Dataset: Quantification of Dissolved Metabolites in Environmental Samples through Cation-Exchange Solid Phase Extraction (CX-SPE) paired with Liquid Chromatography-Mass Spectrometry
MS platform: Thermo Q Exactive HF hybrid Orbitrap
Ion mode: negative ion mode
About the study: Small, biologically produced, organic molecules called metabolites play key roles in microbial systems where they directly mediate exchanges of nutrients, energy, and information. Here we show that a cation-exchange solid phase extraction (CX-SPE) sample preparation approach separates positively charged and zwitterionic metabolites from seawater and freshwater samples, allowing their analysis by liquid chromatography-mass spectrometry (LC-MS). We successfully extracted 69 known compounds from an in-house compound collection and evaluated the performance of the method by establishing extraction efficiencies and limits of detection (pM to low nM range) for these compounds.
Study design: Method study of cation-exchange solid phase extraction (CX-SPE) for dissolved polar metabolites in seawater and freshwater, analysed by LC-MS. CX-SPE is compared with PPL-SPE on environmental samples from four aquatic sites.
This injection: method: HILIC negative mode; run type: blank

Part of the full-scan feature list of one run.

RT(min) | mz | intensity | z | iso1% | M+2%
9.84 | 61.017 | 1.6e5 | - | - | -
9.90 | 61.005 | 4.8e4 | - | - | -
9.92 | 212.134 | 5.2e4 | - | - | -
9.98 | 114.935 | 1.7e5 | - | - | -
9.98 | 366.035 | 3.4e4 | - | - | -
10.00 | 293.176 | 1.4e5 | - | - | -
10.00 | 381.204 | 1.2e5 | - | - | -
10.00 | 235.121 | 1.0e5 | - | - | -
10.00 | 61.004 | 7.1e4 | - | - | -
10.00 | 227.296 | 6.3e4 | - | - | -
10.00 | 134.864 | 6.0e4 | - | - | -
10.00 | 61.009 | 5.8e4 | - | - | -
10.00 | 473.283 | 5.0e4 | - | - | -
10.00 | 113.060 | 4.5e4 | - | - | -
10.00 | 74.961 | 3.7e4 | - | - | -
10.01 | 125.035 | 2.8e5 | - | - | -
10.01 | 255.100 | 2.7e5 | - | - | -
10.01 | 193.073 | 2.6e5 | - | - | -
10.01 | 127.050 | 2.6e5 | - | - | -
10.01 | 243.100 | 2.6e5 | - | - | -
10.01 | 176.082 | 2.6e5 | - | - | -
10.01 | 164.082 | 2.6e5 | - | - | -
10.01 | 140.046 | 2.5e5 | - | - | -
10.01 | 249.970 | 2.5e5 | - | - | -
10.01 | 217.073 | 2.5e5 | - | - | -
10.01 | 139.050 | 2.4e5 | - | - | -
10.01 | 116.024 | 2.3e5 | - | - | -
10.01 | 176.057 | 2.3e5 | - | - | -
10.01 | 67.029 | 2.2e5 | - | - | -
10.01 | 114.019 | 2.2e5 | - | - | -
10.01 | 154.061 | 2.2e5 | - | - | -
10.01 | 164.046 | 2.2e5 | - | - | -
10.01 | 237.089 | 2.2e5 | - | - | -
10.01 | 113.035 | 2.2e5 | - | - | -
10.01 | 226.074 | 2.2e5 | - | - | -
10.01 | 138.030 | 2.2e5 | - | - | -
10.01 | 94.029 | 2.1e5 | - | - | -
10.01 | 224.094 | 2.1e5 | - | - | -
10.01 | 139.061 | 2.1e5 | - | - | -
10.01 | 223.073 | 2.1e5 | - | - | -
10.01 | 204.089 | 2.1e5 | - | - | -
10.01 | 140.071 | 2.0e5 | - | - | -
10.01 | 180.077 | 2.0e5 | - | - | -
10.01 | 88.003 | 2.0e5 | - | - | -
10.01 | 110.071 | 2.0e5 | - | - | -
10.01 | 96.008 | 2.0e5 | - | - | -
10.01 | 151.050 | 2.0e5 | - | - | -
10.01 | 135.030 | 2.0e5 | - | - | -
10.01 | 99.019 | 1.9e5 | - | - | -
10.01 | 87.019 | 1.9e5 | - | - | -
10.01 | 128.034 | 1.9e5 | - | - | -
10.01 | 150.030 | 1.8e5 | - | - | -
10.01 | 257.116 | 1.8e5 | - | - | -
10.01 | 242.104 | 1.8e5 | - | - | -
10.01 | 143.035 | 1.8e5 | - | - | -
10.01 | 232.084 | 1.8e5 | - | - | -
10.01 | 100.003 | 1.7e5 | - | - | -
10.01 | 215.093 | 1.7e5 | - | - | -
10.01 | 179.093 | 1.7e5 | - | - | -
10.01 | 187.073 | 1.7e5 | - | - | -
10.01 | 112.014 | 1.7e5 | - | - | -
10.01 | 123.019 | 1.7e5 | - | - | -
10.01 | 152.082 | 1.7e5 | - | - | -
10.01 | 176.046 | 1.7e5 | - | - | -
10.01 | 158.035 | 1.7e5 | - | - | -
10.01 | 96.969 | 1.7e5 | - | - | -
10.01 | 203.057 | 1.6e5 | - | - | -
10.01 | 199.062 | 1.6e5 | - | - | -
10.01 | 89.013 | 1.6e5 | - | - | -
10.01 | 98.035 | 1.6e5 | - | - | -
10.01 | 218.105 | 1.5e5 | - | - | -
10.01 | 282.111 | 1.5e5 | - | - | -
10.01 | 102.055 | 1.5e5 | - | - | -
10.01 | 142.040 | 1.5e5 | - | - | -
10.01 | 126.030 | 1.5e5 | - | - | -
10.01 | 93.019 | 1.5e5 | - | - | -
10.01 | 187.098 | 1.5e5 | - | - | -
10.01 | 162.030 | 1.5e5 | - | - | -
10.01 | 153.077 | 1.5e5 | - | - | -
10.01 | 172.051 | 1.5e5 | - | - | -
10.01 | 346.872 | 1.5e5 | - | - | -
10.01 | 228.070 | 1.4e5 | - | - | -
10.01 | 226.109 | 1.4e5 | - | - | -
10.01 | 252.100 | 1.4e5 | - | - | -
10.01 | 119.061 | 1.4e5 | - | - | -
10.01 | 112.039 | 1.4e5 | - | - | -
10.01 | 176.094 | 1.4e5 | - | - | -
10.01 | 185.046 | 1.4e5 | - | - | -
10.01 | 109.051 | 1.4e5 | - | - | -
10.01 | 348.870 | 1.3e5 | - | - | -
10.01 | 137.046 | 1.3e5 | - | - | -
10.01 | 165.040 | 1.3e5 | - | - | -
10.01 | 167.053 | 1.3e5 | - | - | -
10.01 | 231.088 | 1.2e5 | - | - | -
10.01 | 155.045 | 1.2e5 | - | - | -
10.01 | 141.030 | 1.2e5 | - | - | -
10.01 | 112.998 | 1.2e5 | - | - | -
10.01 | 115.050 | 1.1e5 | - | - | -
10.01 | 117.045 | 1.1e5 | - | - | -
10.01 | 99.055 | 1.1e5 | - | - | -
10.01 | 110.024 | 1.1e5 | - | - | -
10.01 | 184.007 | 1.0e5 | - | - | -
10.01 | 123.067 | 1.0e5 | - | - | -
10.01 | 215.056 | 8.8e4 | - | - | -
10.01 | 78.918 | 8.8e4 | - | - | -
10.01 | 61.036 | 8.4e4 | - | - | -
10.01 | 116.034 | 8.1e4 | - | - | -
10.01 | 101.035 | 7.5e4 | - | - | -
10.01 | 215.068 | 7.1e4 | - | - | -
10.01 | 199.098 | 7.1e4 | - | - | -
10.01 | 79.029 | 6.9e4 | - | - | -
10.01 | 239.113 | 6.7e4 | - | - | -
10.01 | 93.045 | 6.4e4 | - | - | -
10.01 | 139.975 | 6.1e4 | - | - | -
10.01 | 227.291 | 6.0e4 | - | - | -
10.04 | 176.993 | 2.0e5 | - | - | -
10.06 | 140.985 | 4.9e4 | - | - | -
10.06 | 173.035 | 4.1e4 | - | - | -
10.07 | 84.027 | 3.5e4 | - | - | -
10.09 | 118.050 | 5.9e4 | - | - | -
10.09 | 128.034 | 5.0e4 | - | - | -
10.09 | 234.932 | 4.0e4 | - | - | -
10.11 | 171.102 | 3.8e4 | - | - | -
10.12 | 132.029 | 3.8e4 | - | - | -
10.14 | 102.055 | 9.9e4 | - | - | -
10.14 | 205.073 | 6.5e4 | - | - | -
10.14 | 232.009 | 5.8e4 | - | - | -
10.14 | 166.014 | 3.8e4 | - | - | -
10.14 | 123.030 | 3.5e4 | - | - | -
10.15 | 122.035 | 2.6e5 | - | - | -
10.15 | 61.115 | 2.1e5 | - | - | -
10.15 | 212.017 | 7.7e4 | - | - | -
10.15 | 149.035 | 4.1e4 | - | - | -
10.15 | 61.005 | 4.0e4 | - | - | -
10.15 | 172.070 | 3.8e4 | - | - | -
10.17 | 61.027 | 9.5e4 | - | - | -
10.17 | 182.047 | 5.8e4 | - | - | -
10.17 | 94.040 | 4.6e4 | - | - | -
10.17 | 257.116 | 4.5e4 | - | - | -
10.17 | 98.966 | 4.1e4 | - | - | -
10.17 | 132.019 | 4.1e4 | - | - | -
10.17 | 297.153 | 3.6e4 | - | - | -
10.19 | 157.011 | 4.9e4 | - | - | -
10.19 | 74.961 | 4.1e4 | - | - | -
10.20 | 215.082 | 4.1e4 | - | - | -
10.22 | 79.029 | 6.3e4 | - | - | -
10.22 | 229.084 | 5.5e4 | - | - | -
10.22 | 61.009 | 4.7e4 | - | - | -
10.22 | 229.072 | 4.6e4 | - | - | -
10.22 | 124.001 | 3.7e4 | - | - | -
10.23 | 237.089 | 5.2e4 | - | - | -
10.23 | 170.046 | 3.4e4 | - | - | -
10.25 | 141.000 | 1.4e5 | - | - | -
10.25 | 76.003 | 5.9e4 | - | - | -
10.25 | 94.924 | 3.6e4 | - | - | -
10.25 | 97.003 | 3.5e4 | - | - | -
10.28 | 167.053 | 8.6e4 | - | - | -
10.28 | 177.981 | 7.2e4 | - | - | -
10.28 | 339.121 | 4.4e4 | - | - | -
10.30 | 122.035 | 2.2e5 | - | - | -
10.30 | 127.025 | 7.6e4 | - | - | -
10.30 | 94.997 | 4.9e4 | - | - | -
10.30 | 179.997 | 4.4e4 | - | - | -
10.30 | 185.991 | 3.7e4 | - | - | -
10.30 | 121.943 | 3.4e4 | - | - | -
10.31 | 213.010 | 6.5e4 | - | - | -
10.31 | 61.003 | 6.3e4 | - | - | -
10.31 | 82.960 | 3.9e4 | - | - | -
10.31 | 99.044 | 3.7e4 | - | - | -
10.34 | 84.044 | 4.9e4 | - | - | -
10.34 | 168.024 | 3.6e4 | - | - | -
10.34 | 116.034 | 3.6e4 | - | - | -
10.37 | 214.080 | 2.4e5 | - | - | -
10.37 | 61.017 | 1.5e5 | - | - | -
10.37 | 61.027 | 7.8e4 | - | - | -
10.37 | 108.995 | 3.9e4 | - | - | -
10.37 | 125.071 | 3.8e4 | - | - | -
10.39 | 93.018 | 3.7e4 | - | - | -
10.41 | 123.901 | 2.2e5 | - | - | -
10.41 | 114.935 | 1.4e5 | - | - | -
10.41 | 148.112 | 6.6e4 | - | - | -
10.41 | 227.286 | 6.1e4 | - | - | -
10.42 | 211.280 | 6.4e4 | - | - | -
10.42 | 268.902 | 4.9e4 | - | - | -
10.44 | 212.874 | 6.5e4 | - | - | -
10.44 | 76.987 | 5.3e4 | - | - | -
10.44 | 259.936 | 5.2e4 | - | - | -
10.44 | 94.963 | 4.3e4 | - | - | -
10.47 | 122.035 | 2.1e5 | - | - | -
10.47 | 119.024 | 1.3e5 | - | - | -
10.47 | 221.023 | 7.0e4 | - | - | -
10.47 | 61.004 | 5.5e4 | - | - | -
10.47 | 218.104 | 5.1e4 | - | - | -
10.47 | 217.072 | 5.0e4 | - | - | -
10.47 | 226.073 | 4.5e4 | - | - | -
10.47 | 242.105 | 4.3e4 | - | - | -
10.47 | 229.084 | 4.2e4 | - | - | -
10.47 | 251.105 | 4.0e4 | - | - | -
10.47 | 219.088 | 3.8e4 | - | - | -
10.47 | 269.116 | 3.4e4 | - | - | -
10.49 | 77.968 | 2.7e5 | - | - | -
10.49 | 212.017 | 6.9e4 | - | - | -
10.49 | 226.109 | 4.7e4 | - | - | -
10.49 | 241.085 | 3.8e4 | - | - | -
10.49 | 226.010 | 3.5e4 | - | - | -
10.50 | 258.921 | 4.5e4 | - | - | -
10.52 | 145.983 | 4.3e4 | - | - | -
10.52 | 157.086 | 3.8e4 | - | - | -
10.55 | 61.017 | 9.6e4 | - | - | -
10.55 | 130.022 | 4.9e4 | - | - | -
10.55 | 121.059 | 3.4e4 | - | - | -
10.58 | 297.154 | 4.2e4 | - | - | -
10.60 | 364.889 | 5.0e4 | - | - | -
10.63 | 94.924 | 3.7e4 | - | - | -
10.64 | 114.935 | 1.3e5 | - | - | -
10.66 | 164.035 | 5.2e4 | - | - | -
10.68 | 76.987 | 4.8e4 | - | - | -
10.68 | 115.014 | 3.9e4 | - | - | -
10.69 | 212.132 | 7.0e4 | - | - | -
10.69 | 128.034 | 5.5e4 | - | - | -
10.69 | 177.041 | 3.6e4 | - | - | -
10.71 | 179.034 | 4.2e4 | - | - | -
10.71 | 198.954 | 3.5e4 | - | - | -
10.74 | 125.899 | 7.6e4 | - | - | -
10.74 | 61.004 | 6.8e4 | - | - | -
10.74 | 135.044 | 3.5e4 | - | - | -
10.76 | 312.012 | 1.5e5 | - | - | -
10.76 | 227.279 | 5.3e4 | - | - | -
10.76 | 136.990 | 4.8e4 | - | - | -
10.76 | 113.060 | 4.1e4 | - | - | -
10.77 | 417.976 | 3.8e4 | - | - | -
10.79 | 137.054 | 4.2e4 | - | - | -
10.80 | 78.973 | 4.8e4 | - | - | -
10.80 | 172.070 | 4.6e4 | - | - | -
10.80 | 223.073 | 4.3e4 | - | - | -
10.80 | 93.017 | 3.7e4 | - | - | -
10.80 | 158.054 | 3.7e4 | - | - | -
10.85 | 234.922 | 1.0e5 | - | - | -
10.85 | 61.027 | 8.0e4 | - | - | -
10.85 | 240.089 | 4.4e4 | - | - | -
10.85 | 255.100 | 4.2e4 | - | - | -
10.85 | 176.057 | 4.2e4 | - | - | -
10.85 | 132.039 | 3.5e4 | - | - | -
10.88 | 143.034 | 8.9e4 | - | - | -
10.90 | 229.084 | 3.5e4 | - | - | -
10.93 | 196.064 | 5.2e4 | - | - | -
10.96 | 134.972 | 6.1e4 | - | - | -
10.98 | 138.019 | 1.7e5 | - | - | -
10.98 | 212.019 | 6.8e4 | - | - | -
10.98 | 180.077 | 4.9e4 | - | - | -
10.98 | 364.890 | 4.5e4 | - | - | -
11.00 | 155.045 | 4.3e4 | - | - | -
11.00 | 95.219 | 3.4e4 | - | - | -
11.03 | 99.044 | 4.2e4 | - | - | -
11.03 | 199.007 | 4.2e4 | - | - | -
11.03 | 226.073 | 3.5e4 | - | - | -
11.04 | 114.935 | 1.2e5 | - | - | -
11.04 | 229.018 | 6.7e4 | - | - | -
11.04 | 61.009 | 4.2e4 | - | - | -
11.06 | 200.986 | 5.3e4 | - | - | -
11.08 | 257.939 | 1.0e5 | - | - | -
11.08 | 136.936 | 6.9e4 | - | - | -
11.08 | 172.070 | 5.1e4 | - | - | -
11.09 | 214.080 | 2.1e5 | - | - | -
11.09 | 310.878 | 3.4e4 | - | - | -
11.11 | 108.995 | 4.1e4 | - | - | -
11.12 | 227.273 | 5.3e4 | - | - | -
11.12 | 94.996 | 5.0e4 | - | - | -
11.12 | 158.016 | 3.6e4 | - | - | -
11.14 | 61.027 | 8.2e4 | - | - | -
11.16 | 146.045 | 4.6e4 | - | - | -
11.16 | 297.153 | 4.0e4 | - | - | -
11.17 | 96.984 | 2.4e5 | - | - | -
11.17 | 259.936 | 4.6e4 | - | - | -
11.19 | 117.928 | 4.1e4 | - | - | -
11.21 | 218.068 | 3.4e4 | - | - | -
11.22 | 114.019 | 1.2e5 | - | - | -
11.24 | 300.904 | 5.9e4 | - | - | -
11.24 | 212.133 | 5.4e4 | - | - | -
11.24 | 148.062 | 5.0e4 | - | - | -
11.24 | 115.029 | 4.6e4 | - | - | -
11.24 | 223.073 | 4.3e4 | - | - | -
11.24 | 255.100 | 4.3e4 | - | - | -
11.24 | 242.105 | 4.1e4 | - | - | -
11.24 | 215.093 | 3.5e4 | - | - | -
11.26 | 174.961 | 9.8e4 | - | - | -
11.26 | 313.931 | 8.9e4 | - | - | -
11.26 | 61.036 | 6.5e4 | - | - | -
11.26 | 241.085 | 5.9e4 | - | - | -
11.26 | 82.960 | 4.3e4 | - | - | -
11.26 | 162.030 | 3.6e4 | - | - | -
11.26 | 126.030 | 3.4e4 | - | - | -
11.27 | 66.009 | 2.4e5 | - | - | -
11.27 | 65.997 | 2.3e5 | - | - | -
11.27 | 116.024 | 1.1e5 | - | - | -
11.27 | 76.003 | 8.6e4 | - | - | -
11.27 | 120.019 | 7.8e4 | - | - | -
11.27 | 123.019 | 7.7e4 | - | - | -
11.27 | 104.024 | 7.0e4 | - | - | -
11.27 | 94.004 | 6.9e4 | - | - | -
11.27 | 190.991 | 6.5e4 | - | - | -
11.27 | 117.045 | 5.7e4 | - | - | -
11.27 | 149.054 | 5.3e4 | - | - | -
11.27 | 176.082 | 4.9e4 | - | - | -
11.27 | 164.065 | 4.4e4 | - | - | -
11.27 | 110.071 | 4.3e4 | - | - | -
11.27 | 229.084 | 4.3e4 | - | - | -
11.27 | 94.040 | 4.3e4 | - | - | -
11.27 | 156.951 | 4.2e4 | - | - | -
11.27 | 170.046 | 4.1e4 | - | - | -
11.27 | 182.047 | 3.9e4 | - | - | -
11.27 | 207.088 | 3.8e4 | - | - | -
11.27 | 93.045 | 3.6e4 | - | - | -
11.29 | 117.020 | 7.2e4 | - | - | -
11.29 | 155.035 | 5.1e4 | - | - | -
11.29 | 132.019 | 4.1e4 | - | - | -
11.29 | 116.034 | 4.0e4 | - | - | -
11.29 | 240.089 | 3.6e4 | - | - | -
11.30 | 167.053 | 4.9e4 | - | - | -
11.32 | 214.081 | 2.3e5 | - | - | -
11.32 | 114.935 | 1.1e5 | - | - | -
11.32 | 212.016 | 5.8e4 | - | - | -
11.32 | 232.084 | 3.4e4 | - | - | -
11.34 | 257.013 | 6.4e4 | - | - | -
11.34 | 212.130 | 5.9e4 | - | - | -
11.34 | 350.044 | 5.9e4 | - | - | -
11.34 | 227.093 | 5.0e4 | - | - | -
11.34 | 198.954 | 4.1e4 | - | - | -
11.39 | 373.023 | 1.4e5 | - | - | -
11.39 | 61.027 | 7.2e4 | - | - | -
11.39 | 98.966 | 3.7e4 | - | - | -
11.40 | 227.270 | 5.2e4 | - | - | -
11.40 | 395.005 | 5.1e4 | - | - | -
11.45 | 139.031 | 5.0e4 | - | - | -
11.47 | 90.009 | 1.8e5 | - | - | -
11.47 | 116.024 | 1.1e5 | - | - | -
11.47 | 210.078 | 1.0e5 | - | - | -
11.47 | 101.023 | 7.4e4 | - | - | -
11.47 | 212.019 | 5.8e4 | - | - | -
11.47 | 135.019 | 4.8e4 | - | - | -
11.47 | 176.046 | 4.7e4 | - | - | -
11.47 | 176.057 | 4.4e4 | - | - | -
11.47 | 226.109 | 4.1e4 | - | - | -
11.48 | 144.056 | 1.8e5 | - | - | -
11.48 | 202.073 | 1.2e5 | - | - | -
11.48 | 161.083 | 9.0e4 | - | - | -
11.48 | 133.059 | 8.8e4 | - | - | -
11.48 | 200.057 | 5.8e4 | - | - | -
11.48 | 199.073 | 4.7e4 | - | - | -
11.48 | 121.059 | 4.3e4 | - | - | -
11.48 | 199.062 | 4.3e4 | - | - | -
11.48 | 160.070 | 3.7e4 | - | - | -
11.48 | 123.067 | 3.7e4 | - | - | -
11.48 | 187.098 | 3.6e4 | - | - | -
11.48 | 96.987 | 3.5e4 | - | - | -
11.48 | 137.071 | 3.5e4 | - | - | -
11.48 | 197.083 | 3.4e4 | - | - | -
11.50 | 117.091 | 4.2e4 | - | - | -
11.50 | 137.054 | 3.6e4 | - | - | -
11.52 | 158.072 | 6.6e4 | - | - | -
11.52 | 61.003 | 5.7e4 | - | - | -
11.52 | 229.084 | 4.9e4 | - | - | -
11.52 | 104.024 | 4.5e4 | - | - | -
11.52 | 84.044 | 4.2e4 | - | - | -
11.52 | 137.046 | 4.0e4 | - | - | -
11.52 | 149.054 | 3.8e4 | - | - | -
11.52 | 125.071 | 3.4e4 | - | - | -
11.53 | 267.073 | 8.2e4 | - | - | -
11.53 | 117.020 | 4.5e4 | - | - | -
11.53 | 115.029 | 4.1e4 | - | - | -
11.53 | 115.014 | 3.6e4 | - | - | -
11.55 | 114.935 | 9.6e4 | - | - | -
11.55 | 104.034 | 9.5e4 | - | - | -
11.55 | 227.265 | 5.6e4 | - | - | -
11.56 | 155.035 | 6.0e4 | - | - | -
11.56 | 176.082 | 4.2e4 | - | - | -
11.56 | 180.077 | 4.1e4 | - | - | -
11.58 | 113.060 | 3.6e4 | - | - | -
11.60 | 114.935 | 1.1e5 | - | - | -
11.60 | 61.027 | 6.6e4 | - | - | -
11.61 | 156.056 | 8.8e4 | - | - | -
11.61 | 143.035 | 5.2e4 | - | - | -
11.61 | 138.940 | 4.7e4 | - | - | -
11.61 | 122.054 | 3.4e4 | - | - | -
11.63 | 79.029 | 3.6e4 | - | - | -
11.66 | 94.997 | 5.3e4 | - | - | -
11.66 | 381.204 | 3.6e4 | - | - | -
11.68 | 146.045 | 5.2e4 | - | - | -
11.71 | 268.902 | 3.6e4 | - | - | -
11.73 | 168.058 | 5.2e4 | - | - | -
11.73 | 258.921 | 4.2e4 | - | - | -
11.73 | 140.985 | 3.4e4 | - | - | -
11.76 | 292.892 | 1.7e5 | - | - | -
11.76 | 310.903 | 1.7e5 | - | - | -
11.76 | 233.924 | 1.5e5 | - | - | -
11.76 | 156.996 | 1.0e5 | - | - | -
11.76 | 212.017 | 7.4e4 | - | - | -
11.76 | 117.928 | 6.9e4 | - | - | -
11.76 | 176.046 | 4.1e4 | - | - | -
11.78 | 61.027 | 9.0e4 | - | - | -
